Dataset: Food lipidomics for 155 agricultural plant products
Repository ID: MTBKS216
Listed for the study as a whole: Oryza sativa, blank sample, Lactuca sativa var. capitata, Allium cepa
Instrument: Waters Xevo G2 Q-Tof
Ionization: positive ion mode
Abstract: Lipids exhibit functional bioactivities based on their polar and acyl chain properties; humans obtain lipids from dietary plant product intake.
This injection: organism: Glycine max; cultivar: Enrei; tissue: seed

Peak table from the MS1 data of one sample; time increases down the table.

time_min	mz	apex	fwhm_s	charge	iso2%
13.71	276.1760	1.3e3	2	-	-
13.71	269.1362	1.2e3	2	-	-
13.71	195.1237	8.4e2	2	-	-
13.71	187.0952	8.3e2	6	-	-
13.71	217.1070	6.6e2	3	-	-
13.71	246.1727	6.4e2	3	-	-
13.72	304.1760	1.0e3	2	-	-
13.72	165.0904	5.9e2	2	-	-
13.72	199.0970	1.1e3	3	-	-
13.72	193.1255	9.2e2	4	-	-
13.72	283.1544	6.9e2	4	-	-
13.72	215.1626	5.6e2	2	-	-
13.73	187.1001	9.9e2	3	-	-
13.73	223.1326	1.2e3	2	-	-
13.73	269.1416	1.1e3	3	-	-
13.73	101.0592	9.2e2	3	-	-
13.73	157.0831	8.1e2	1	-	-
13.73	121.1014	6.1e2	3	-	-
13.73	272.1510	5.9e2	2	-	-
13.73	243.1589	5.9e2	2	-	-
13.74	170.1303	1.6e3	3	-	-
13.74	190.9554	1.3e3	3	-	-
13.74	139.0462	9.3e2	2	-	-
13.74	195.1291	8.7e2	3	-	-
13.74	257.1383	7.1e2	3	-	-
13.74	225.1137	1.3e3	1	1	-
13.74	213.1104	1.2e3	4	-	-
13.74	246.1688	9.6e2	8	-	-
13.74	181.1239	5.9e2	7	-	-
13.75	211.0968	1.1e3	10	-	-
13.75	134.1172	7.4e2	2	-	-
13.75	105.9600	7.3e2	2	-	-
13.75	209.1162	9.5e2	8	-	-
13.75	185.0842	5.6e2	2	-	-
13.76	213.1500	1.4e3	2	-	-
13.76	274.1665	1.0e3	7	-	-
13.76	251.1250	7.2e2	2	-	-
13.76	141.0962	7.1e2	2	-	-
13.76	169.1249	6.3e2	5	-	-
13.77	260.1502	1.4e3	11	-	-
13.77	237.1462	9.4e2	1	-	-
13.77	171.1082	8.3e2	2	-	-
13.77	153.0922	8.0e2	8	-	-
13.77	269.1741	6.8e2	3	-	-
13.77	211.1752	5.9e2	2	-	-
13.77	223.1333	5.6e2	2	-	-
13.78	253.1458	9.8e2	6	-	-
13.78	271.1557	8.3e2	4	-	-
13.78	239.1320	8.2e2	3	-	-
13.78	139.0507	1.1e3	14	-	-
13.78	167.0742	7.6e2	2	-	-
13.78	318.1940	7.4e2	5	-	-
13.79	228.1985	1.4e3	8	-	-
13.79	243.1234	8.9e2	3	-	-
13.79	113.0603	7.0e2	4	-	-
13.79	149.0231	8.3e2	3	-	-
13.80	255.1619	1.3e3	3	-	-
13.80	197.1172	9.5e2	10	-	-
13.80	185.1130	6.9e2	3	-	-
13.80	156.1126	5.7e2	2	-	-
13.80	195.1242	1.4e3	1	-	-
13.80	213.1465	7.3e2	2	-	-
13.80	283.1582	5.9e2	8	-	-
13.80	129.1053	5.6e2	3	-	-
13.80	262.1671	9.8e2	2	-	-
13.80	259.1538	6.0e2	3	-	-
13.80	300.1831	5.7e2	1	-	-
13.81	115.0759	7.1e2	8	-	-
13.81	223.1377	6.8e2	3	-	-
13.81	145.9864	5.6e2	4	-	-
13.81	275.1664	1.2e3	1	-	-
13.81	244.1542	1.0e3	7	-	-
13.81	288.1784	1.0e3	8	-	-
13.81	167.1054	1.0e3	3	-	-
13.81	271.1525	9.1e2	4	-	-
13.81	111.0809	8.8e2	1	-	-
13.81	129.1019	7.8e2	8	-	-
13.81	217.1089	7.6e2	2	-	-
13.81	218.1369	6.0e2	2	-	-
13.82	157.0868	1.3e3	7	-	-
13.82	195.1039	8.9e2	2	-	-
13.82	237.1496	8.7e2	4	-	-
13.82	119.0875	8.0e2	3	-	-
13.82	318.1875	8.2e2	4	-	-
13.82	187.0978	7.4e2	3	-	-
13.83	209.1191	9.2e2	6	-	-
13.83	269.1742	8.6e2	2	-	-
13.83	302.1941	7.1e2	3	-	-
13.83	267.1252	7.0e2	3	-	-
13.83	139.0540	6.7e2	3	-	-
13.83	229.1452	1.1e3	3	-	-
13.83	137.0995	9.9e2	2	-	-
13.83	245.1354	8.6e2	2	-	-
13.83	220.1144	8.2e2	1	-	-
13.83	187.0944	7.6e2	2	-	-
13.83	279.0981	6.7e2	2	-	-
13.84	201.1133	8.7e2	5	1	-
13.84	255.1229	5.9e2	2	-	-
13.84	239.1293	1.1e3	5	-	-
13.84	228.1997	1.1e3	1	-	-
13.84	185.0805	7.7e2	12	-	-
13.84	279.1573	5.6e2	2	-	-
13.85	225.1126	1.0e3	7	-	-
13.85	221.1210	8.0e2	1	-	-
13.85	181.1219	7.8e2	2	-	-
13.85	170.1295	1.6e3	6	-	-
13.85	185.1184	9.2e2	5	-	-
13.85	195.1356	8.4e2	3	-	-
13.85	225.1490	7.0e2	4	-	-
13.85	262.1610	6.9e2	4	-	-
13.85	143.0736	6.4e2	2	-	-
13.85	255.1995	6.4e2	3	-	-
13.86	269.1392	6.4e2	4	-	-
13.86	241.1427	8.4e2	10	-	-
13.86	239.1604	7.1e2	2	-	-
13.86	253.1442	1.2e3	8	-	-
13.86	260.1434	7.1e2	2	-	-
13.87	201.1099	1.1e3	2	-	-
13.87	197.1524	8.6e2	4	-	-
13.87	243.1243	1.1e3	2	-	-
13.87	304.1720	8.1e2	2	-	-
13.87	139.1128	5.8e2	3	-	-
13.88	197.1207	1.0e3	7	-	-
13.88	119.0908	8.0e2	12	-	-
13.88	199.1319	6.3e2	3	-	-
13.88	139.0469	1.8e3	2	-	-
13.88	153.0899	9.8e2	2	-	-
13.88	223.1295	6.4e2	4	-	-
13.88	151.1007	6.4e2	2	-	-
13.88	187.0992	5.7e2	3	-	-
13.89	229.1084	9.6e2	3	-	-
13.89	199.0979	9.2e2	7	-	-
13.89	300.1794	5.5e2	1	-	-
13.89	274.1637	1.1e3	12	-	-
13.89	229.1463	1.0e3	3	-	-
13.89	260.1485	9.7e2	2	-	-
13.89	225.1535	9.2e2	3	-	-
13.89	256.1633	6.3e2	2	-	-
13.89	197.1566	6.2e2	3	-	-
13.89	134.1207	5.6e2	3	-	-
13.89	181.0856	7.0e2	3	-	-
13.89	267.1276	6.7e2	2	-	-
13.89	213.1450	6.0e2	4	-	-
13.89	304.1771	5.7e2	2	-	-
13.90	276.1439	8.6e2	2	-	-
13.90	113.0584	6.2e2	3	-	-
13.90	218.1374	6.0e2	6	-	-
13.90	193.1215	6.5e2	9	-	-
13.90	227.2012	6.4e2	6	-	-
13.90	181.1250	5.8e2	5	-	-
13.91	197.1524	8.2e2	2	-	-
13.91	253.1775	6.4e2	4	-	-
13.91	127.0795	5.5e2	3	-	-
13.91	171.1013	9.6e2	2	-	-
13.91	211.0925	5.8e2	2	-	-
13.92	183.1393	9.8e2	3	-	-
13.92	262.1634	9.5e2	3	-	-
13.92	197.1174	6.0e2	2	-	-
13.92	195.1024	8.2e2	2	-	-
13.92	215.1284	7.0e2	15	-	-
13.93	188.9589	1.6e3	11	-	-
13.93	195.1357	9.4e2	2	-	-
13.93	237.1468	7.0e2	7	-	-
13.93	169.1222	6.6e2	6	-	-
13.93	179.1071	5.9e2	7	-	-
13.93	272.1531	8.0e2	4	-	-
13.94	171.1496	1.1e3	4	-	-
13.94	157.0826	7.8e2	3	-	-
13.94	223.1359	7.0e2	3	-	-
13.94	257.1392	5.7e2	5	-	-
13.94	255.1591	1.6e3	12	-	-
13.94	255.1232	7.2e2	3	-	-
13.95	251.1800	1.4e3	2	-	-
13.95	234.1328	9.1e2	2	-	-
13.95	119.0876	8.3e2	2	-	-
13.95	217.1098	5.7e2	7	-	-
13.95	225.1111	1.1e3	3	-	-
13.95	229.1436	1.5e3	6	-	-
13.95	153.0944	8.1e2	4	-	-
13.95	267.1458	7.7e2	2	-	-
13.95	262.1600	6.8e2	3	-	-
13.96	197.1133	1.0e3	1	-	-
13.96	199.0963	1.0e3	2	-	-
13.96	227.2068	9.1e2	2	-	-
13.96	243.1297	7.2e2	3	-	-
13.96	155.1141	6.8e2	2	-	-
13.96	187.0949	6.6e2	3	-	-
13.96	271.1546	6.4e2	4	-	-
13.96	304.1781	8.8e2	2	-	-
13.97	245.1389	6.2e2	8	-	-
13.97	157.0889	1.5e3	5	-	-
13.97	271.1882	9.4e2	4	-	-
13.97	279.1549	7.2e2	5	-	-
13.97	181.1207	6.8e2	2	-	-
13.97	151.0961	6.7e2	2	-	-
13.97	134.1176	6.5e2	2	-	-
13.97	229.1116	5.7e2	1	-	-
13.98	255.1179	8.3e2	1	-	-
13.98	255.1605	1.3e3	6	-	-
13.98	228.1227	7.3e2	1	-	-
